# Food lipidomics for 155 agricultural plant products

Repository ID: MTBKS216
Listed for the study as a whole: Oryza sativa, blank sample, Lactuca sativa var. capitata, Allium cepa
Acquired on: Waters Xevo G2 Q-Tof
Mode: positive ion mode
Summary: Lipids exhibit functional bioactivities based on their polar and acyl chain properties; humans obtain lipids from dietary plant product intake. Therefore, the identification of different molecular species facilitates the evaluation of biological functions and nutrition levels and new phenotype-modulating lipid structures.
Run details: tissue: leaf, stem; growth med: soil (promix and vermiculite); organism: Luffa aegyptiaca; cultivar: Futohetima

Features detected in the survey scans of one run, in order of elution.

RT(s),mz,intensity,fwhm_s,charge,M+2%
291,748.6131,7.2e2,15,-,-
291,279.1561,6.8e2,17,-,-
291,750.6113,4.6e2,9,-,-
291,806.5660,4.0e2,12,-,-
293,815.6232,1.6e3,15,-,-
293,391.2833,1.1e3,44,-,-
293,839.6167,9.5e2,13,-,-
295,905.5567,9.8e2,13,-,-
295,147.9338,8.2e2,11,-,-
295,690.4994,7.8e2,22,-,-
295,822.6200,5.7e2,9,-,-
295,171.1487,5.0e2,39,-,-
295,128.1096,4.8e2,11,-,-
295,840.6064,3.0e2,12,-,-
297,896.6674,1.3e3,19,-,-
297,906.5007,3.6e2,12,-,-
297,114.0927,3.1e2,20,-,-
299,661.5668,9.0e2,14,-,-
299,842.6636,8.5e2,11,1,-
299,950.5896,6.9e2,21,-,-
299,584.5196,6.9e2,8,-,-
301,149.0267,6.5e2,28,-,-
301,111.0935,5.8e2,19,-,-
301,824.6251,5.3e2,8,-,-
301,795.5570,5.0e2,10,-,-
301,769.5657,4.4e2,12,-,-
301,889.5223,4.2e2,27,-,-
301,779.5600,3.6e2,14,-,-
301,171.1544,3.5e2,16,-,-
301,155.1204,3.1e2,18,-,-
303,775.5853,1.4e3,5,-,-
303,610.4616,1.3e3,12,-,-
303,169.1360,8.7e2,33,-,-
306,710.4734,4.4e2,9,-,-
306,811.5770,3.7e2,22,-,-
308,927.5247,1.1e3,12,-,-
308,188.9585,9.4e2,14,-,-
308,690.5951,7.4e2,8,-,-
308,716.5291,4.5e2,10,-,-
308,183.1511,3.8e2,24,-,-
308,906.5535,3.4e2,16,-,-
309,170.1313,7.5e2,33,-,-
309,918.5816,7.5e2,8,-,-
309,689.4960,7.5e2,11,-,-
309,712.4955,5.4e2,25,-,-
313,1464.9927,1.3e3,8,-,-
313,865.5235,1.1e3,7,-,-
313,974.7341,9.1e2,11,-,-
313,601.5164,7.9e2,9,-,-
315,1464.0047,5.7e2,11,-,-
316,894.7772,8.5e2,8,-,-
316,954.5981,8.3e2,11,-,-
317,615.2424,8.6e2,11,-,-
321,568.4226,1.1e3,12,-,-
323,772.5826,1.3e3,17,-,-
323,790.6222,7.7e2,17,-,-
323,129.1023,5.8e2,19,-,-
325,569.4366,1.3e3,24,-,-
325,650.5652,1.3e3,13,-,-
325,747.5989,1.1e3,10,-,-
325,147.9307,8.6e2,24,-,-
325,794.5645,6.6e2,15,-,-
325,779.5176,5.3e2,17,-,-
327,670.6198,9.8e2,12,-,-
327,783.5726,9.2e2,17,-,-
327,797.5965,8.3e2,11,-,-
327,652.5709,7.3e2,16,-,-
327,443.3683,3.7e2,13,-,-
329,748.6209,1.3e3,11,-,-
329,818.6586,9.8e2,11,-,-
329,188.9616,8.1e2,57,-,-
329,573.4865,6.0e2,15,-,-
329,169.1283,5.8e2,18,-,-
329,876.5554,4.8e2,9,-,-
329,843.6398,4.7e2,9,-,-
329,125.1093,4.4e2,52,-,-
329,460.3655,3.8e2,15,-,-
329,671.4520,3.3e2,15,-,-
329,869.5506,3.3e2,11,-,-
331,993.7604,1.6e3,12,-,-
331,785.5770,1.0e3,20,-,-
331,712.4892,1.0e3,18,-,-
331,891.5379,9.2e2,11,-,-
331,795.5768,3.3e2,17,-,-
331,167.0351,3.1e2,26,-,-
333,830.6363,6.1e2,11,-,-
333,903.5580,5.3e2,8,-,-
333,199.1719,3.2e2,20,-,-
335,149.9316,9.7e2,28,-,-
337,712.4757,8.2e2,16,-,-
339,952.7313,1.2e3,17,-,-
339,479.4487,7.6e2,18,-,-
339,953.7469,5.8e2,10,-,-
339,569.4219,5.6e2,11,-,-
341,873.5631,1.6e3,10,-,-
341,147.9346,8.6e2,17,-,-
341,710.4663,5.5e2,17,-,-
343,704.6081,1.4e3,7,-,-
343,811.6277,9.3e2,13,-,-
343,1073.7590,8.0e2,12,-,-
343,555.4424,7.0e2,8,-,-
343,575.4987,5.7e2,13,-,-
343,183.1461,4.0e2,22,-,-
343,567.4094,3.1e2,13,-,-
345,170.1288,1.0e3,29,-,-
345,795.5672,4.7e2,5,-,-
345,761.5833,4.4e2,23,-,-
345,392.2883,3.8e2,24,-,-
346,778.5448,1.5e3,6,-,-
346,848.6051,1.1e3,6,-,-
346,783.5879,1.0e3,11,-,-
346,710.4764,8.2e2,50,-,-
346,183.1515,6.0e2,34,-,-
348,1071.7867,1.5e3,7,-,-
348,955.6324,1.2e3,9,1,-
348,760.5965,9.1e2,20,-,-
348,713.4784,4.8e2,15,-,-
348,900.7174,3.7e2,18,-,-
348,692.6200,3.2e2,9,-,-
349,689.4999,5.8e2,29,-,-
349,171.1532,5.6e2,9,-,-
349,653.5807,5.3e2,11,-,-
349,773.5905,5.2e2,16,-,-
350,859.6465,1.5e3,6,-,-
350,896.5491,8.0e2,11,-,-
350,991.6053,7.1e2,9,-,-
350,889.5912,6.9e2,8,-,-
350,190.9602,5.6e2,27,-,-
350,147.9302,5.4e2,21,-,-
350,898.6440,3.6e2,17,-,-
350,1027.7596,3.3e2,8,-,-
352,1057.7260,1.6e3,8,-,-
352,896.7120,1.1e3,12,-,-
352,959.6176,9.6e2,8,-,-
352,149.0240,8.0e2,37,-,-
352,812.6321,7.1e2,6,-,-
352,717.5207,4.4e2,9,-,-
352,810.5869,3.7e2,12,-,-
354,954.7501,8.4e2,11,-,-
354,1004.7738,8.4e2,12,-,-
354,708.6464,7.4e2,7,-,-
354,114.0912,4.8e2,37,-,-
354,882.6983,4.1e2,11,-,-
354,577.5181,3.6e2,6,-,-
356,391.2829,1.5e3,46,-,-
356,758.2184,1.2e3,6,1,-
356,872.6942,7.7e2,7,-,-
356,876.6938,6.8e2,7,-,-
356,714.4926,6.5e2,15,-,-
356,207.1602,4.0e2,24,-,-
356,863.6510,3.7e2,13,-,-
357,837.6757,8.5e2,6,-,-
357,908.7379,6.2e2,8,-,-
358,839.6556,1.5e3,7,-,-
358,147.9339,5.9e2,9,-,-
358,427.3819,3.8e2,15,-,-
360,874.5696,1.3e3,14,-,-
360,870.5314,1.1e3,15,-,-
360,887.4993,6.6e2,8,-,-
360,716.5189,5.7e2,20,-,-
360,889.5105,5.3e2,8,-,-
360,816.6320,5.1e2,13,-,-
360,392.2906,3.7e2,14,-,-
361,850.6225,9.7e2,10,-,-
361,779.5523,6.4e2,12,-,-
361,128.1090,5.8e2,38,-,-
361,896.6923,3.5e2,11,-,-
363,764.6224,1.2e3,13,-,-
363,750.6118,1.1e3,14,-,-
363,835.6500,1.0e3,9,-,-
363,980.7703,9.8e2,8,1,-
363,811.6809,8.8e2,18,-,-
363,795.6450,8.5e2,6,-,-
363,395.3677,8.0e2,15,-,-
363,898.7305,7.8e2,10,1,-
363,611.4813,7.4e2,9,-,-
363,826.6864,7.0e2,14,-,-
363,778.5381,6.7e2,9,-,-
363,516.5167,4.9e2,16,-,-
363,665.5320,4.6e2,11,-,-
365,1072.7914,1.6e3,12,1,-
365,363.2652,8.7e2,16,-,-
365,690.5090,8.6e2,29,-,-
365,507.4856,6.4e2,8,-,-
365,151.0753,5.7e2,18,-,-
365,713.5007,3.9e2,28,-,-
365,425.3789,3.8e2,26,-,-
365,597.4675,3.8e2,12,-,-
365,761.5955,3.8e2,24,-,-
366,597.4580,6.7e2,15,-,-
366,976.7640,5.8e2,20,-,-
366,691.5031,5.0e2,13,-,-
366,853.7072,4.6e2,14,-,-
366,875.6764,3.6e2,20,-,-
368,1056.8000,8.8e2,15,-,-
368,1459.9809,6.3e2,12,-,-
368,872.2934,5.7e2,8,-,-
368,873.1202,5.6e2,14,-,-
368,167.0357,3.6e2,12,-,-
370,876.5650,1.6e3,10,-,-
370,1458.9511,9.5e2,16,-,-
370,846.6948,6.0e2,16,-,-
372,882.7131,1.3e3,10,1,-
372,786.5809,1.2e3,18,-,-
372,1030.8041,1.2e3,13,-,-
372,712.4918,1.1e3,30,-,-
372,713.5122,5.3e2,15,-,-
372,787.6066,5.1e2,13,-,-
372,203.1801,4.0e2,14,-,-
372,785.5709,3.3e2,15,-,-
375,688.4880,1.6e3,50,-,-
375,766.6595,7.3e2,13,-,-
375,128.1023,4.5e2,12,-,-
375,183.1515,4.0e2,13,-,-
377,188.9587,7.8e2,42,-,-
377,907.4924,5.3e2,33,-,-
377,772.5652,4.1e2,10,-,-
377,963.6178,3.8e2,12,-,-
377,129.1044,3.5e2,19,-,-
378,871.2965,8.1e2,10,-,-
378,864.6547,6.5e2,8,-,-
378,689.5081,6.0e2,13,-,-
378,409.3840,5.6e2,11,-,-
378,912.7557,4.3e2,21,-,-
378,155.1215,3.3e2,10,-,-
380,690.4996,1.4e3,22,-,-
380,782.5548,7.6e2,31,-,-
380,861.7306,3.8e2,10,-,-
380,595.4746,3.2e2,8,-,-
381,760.5745,6.8e2,8,-,-
381,1037.7907,4.0e2,9,-,-
383,1075.8133,1.1e3,13,1,-
383,1069.8034,1.1e3,5,1,-
383,712.4776,8.5e2,16,-,-
383,1443.9258,8.2e2,8,1,-
383,551.4219,6.4e2,20,-,-
383,844.6036,4.4e2,20,-,-
383,884.7357,1.2e3,5,-,-
383,714.5132,7.5e2,17,-,-
383,671.4634,5.4e2,7,-,-
383,930.6243,3.7e2,5,-,-
383,642.5960,3.1e2,8,-,-
384,780.5362,1.1e3,16,-,-
384,649.6117,1.1e3,5,-,-
384,839.6459,7.1e2,8,-,-
384,844.6609,5.9e2,4,-,-
384,575.4889,3.5e2,9,-,-
385,190.9584,9.7e2,19,-,-
385,556.4610,8.3e2,7,-,-
385,1029.7418,8.3e2,4,-,-
385,748.6140,8.1e2,9,-,-
385,155.1183,6.2e2,8,-,-
385,207.1598,4.1e2,7,-,-
385,700.5948,3.6e2,5,-,-
385,203.1803,3.6e2,10,-,-
385,779.5488,3.4e2,4,-,-
385,177.1654,3.2e2,10,-,-
386,872.7285,1.6e3,10,1,-
386,724.6737,1.5e3,7,1,-
386,757.5562,8.0e2,15,-,-
386,752.7274,6.5e2,5,-,-
386,716.6494,5.2e2,6,-,-
386,142.1232,3.2e2,32,-,-
388,491.4765,6.8e2,5,-,-
388,749.6025,6.0e2,12,-,-
388,757.5370,5.2e2,10,-,-
388,908.7187,4.5e2,7,-,-
388,919.7355,3.6e2,3,-,-
388,887.5483,3.2e2,14,-,-
389,846.6970,1.3e3,15,-,-
389,753.3593,6.1e2,4,-,-
389,759.5651,5.9e2,13,-,-
389,823.6544,3.5e2,9,-,-
389,151.1255,3.2e2,12,-,-
390,897.7073,1.1e3,4,-,-
390,869.6778,1.0e3,11,-,-
390,778.5296,7.6e2,22,-,-
390,427.3715,6.9e2,5,-,-
390,536.4236,5.7e2,14,-,-
390,1056.8089,5.3e2,4,-,-
390,841.6842,4.1e2,6,-,-
390,171.1524,3.1e2,4,-,-
391,535.4287,1.3e3,7,-,-
391,863.6635,1.0e3,9,1,26
391,581.4508,8.4e2,10,-,-
391,689.4911,7.4e2,20,-,-
391,429.3213,6.9e2,5,-,-
391,450.3483,3.4e2,9,-,-
392,1058.8002,1.1e3,7,1,-
392,646.5850,9.4e2,6,-,-
392,712.4812,8.5e2,4,-,-
392,907.5220,7.5e2,10,1,-
392,912.7508,5.0e2,8,-,-
392,685.6052,4.6e2,6,-,-
392,716.5192,4.2e2,8,-,-
392,772.5932,3.5e2,11,-,-
393,903.5465,9.6e2,7,-,-
393,772.2701,8.7e2,6,-,-
393,878.6540,8.3e2,8,-,-
393,765.6145,7.9e2,7,1,-
393,907.7790,5.1e2,5,-,-
393,892.7683,5.1e2,5,-,-
393,781.6278,3.1e2,11,-,-
394,1437.9738,5.6e2,5,-,-
394,183.1503,5.5e2,9,-,-
394,392.2772,4.7e2,12,-,-
394,844.6783,4.3e2,9,-,-
394,573.4805,4.1e2,14,-,-
394,785.6304,3.9e2,8,-,-
394,691.4946,3.3e2,12,-,-
395,908.7331,9.2e2,4,1,-
395,1052.8389,7.9e2,6,-,-
395,190.9614,5.9e2,7,-,-
395,773.2484,5.1e2,6,-,-
395,1059.8401,4.0e2,6,-,-
395,825.6792,3.6e2,8,-,-
395,840.6705,3.1e2,7,-,-
396,690.5050,7.4e2,14,1,-
396,518.4972,5.5e2,4,-,-
396,754.7245,4.1e2,5,-,-
396,129.1021,3.2e2,8,-,-
396,722.6486,3.1e2,3,-,-
397,885.7352,1.6e3,6,-,-
397,391.2857,1.4e3,15,-,-
397,188.9575,7.0e2,5,-,-
397,413.7929,3.5e2,7,-,-
397,279.1623,3.4e2,10,-,-
397,1007.8032,8.5e2,3,-,-
397,1445.9564,7.2e2,9,-,-
397,749.6079,5.4e2,2,-,-
397,544.5416,5.3e2,5,-,-
397,713.4876,4.2e2,6,-,-
398,860.7333,1.4e3,4,-,-
398,1000.7926,1.3e3,7,1,-
398,338.3441,5.9e2,6,-,-
398,787.5901,5.0e2,10,-,-
399,758.5697,1.6e3,3,-,-
399,784.5950,8.4e2,10,-,-
399,886.7365,7.4e2,5,-,-
399,1445.9277,6.9e2,7,-,-
399,1467.9137,5.4e2,4,-,-
399,1468.9459,4.8e2,4,1,-
399,783.5708,4.4e2,10,-,-
399,1076.8318,7.6e2,6,1,-
399,708.6791,7.4e2,4,-,-
399,782.5424,3.6e2,7,-,-
399,198.1585,3.1e2,5,-,-
400,738.6964,1.1e3,5,-,-
400,149.9332,9.3e2,37,-,-
400,190.9543,8.4e2,3,-,-
400,1460.9283,4.3e2,5,1,-
400,586.5843,3.9e2,3,-,-
400,909.5096,3.4e2,11,-,-
400,693.4491,4.3e2,9,-,-
401,860.7172,1.0e3,3,-,-
401,782.6005,7.0e2,4,-,-
402,391.2795,1.4e3,4,-,-
402,552.5296,1.3e3,6,-,-
402,760.5764,9.1e2,5,-,-
402,856.6841,9.0e2,3,-,-
402,739.6840,6.0e2,6,-,-
402,709.6941,4.8e2,5,-,-
402,707.6292,4.1e2,5,-,-
402,199.1731,3.1e2,7,-,-
402,507.5269,8.4e2,4,-,-
402,914.7657,5.8e2,4,-,-
402,874.5882,4.4e2,4,-,-
403,425.3747,1.1e3,5,-,-
403,1026.8009,6.4e2,5,-,-
403,910.7440,5.1e2,7,-,-
403,536.5091,9.9e2,10,-,-
403,929.6049,9.5e2,7,-,-
403,190.9586,7.5e2,5,-,-
403,712.4898,5.8e2,2,-,-
403,507.5156,5.6e2,6,-,-
404,169.1338,1.2e3,39,-,-
404,911.7346,6.6e2,2,1,-
404,183.1472,5.7e2,7,-,-
404,595.4790,5.4e2,6,-,-
404,913.7572,4.4e2,1,-,-
404,1460.9559,4.2e2,6,-,-
404,535.4210,8.0e2,4,-,-
404,784.5717,7.8e2,19,-,-
404,149.0282,7.4e2,6,-,-
404,896.7051,5.7e2,3,-,-
404,895.7258,4.0e2,4,-,-
405,111.0927,9.1e2,13,-,-
405,114.0954,9.0e2,4,-,-
405,690.4847,6.8e2,4,-,-
405,899.7222,6.1e2,4,-,-
405,759.5567,5.4e2,8,-,-
405,908.5076,4.5e2,7,-,-
405,450.3513,4.2e2,4,-,-
405,904.6741,3.7e2,4,1,-
405,170.1307,1.4e3,44,-,-
405,1058.8096,9.9e2,2,-,-
405,850.6151,1.2e3,5,1,-
405,1059.8317,7.4e2,3,-,-
405,851.6089,5.9e2,5,-,-
405,907.5155,5.4e2,2,-,-
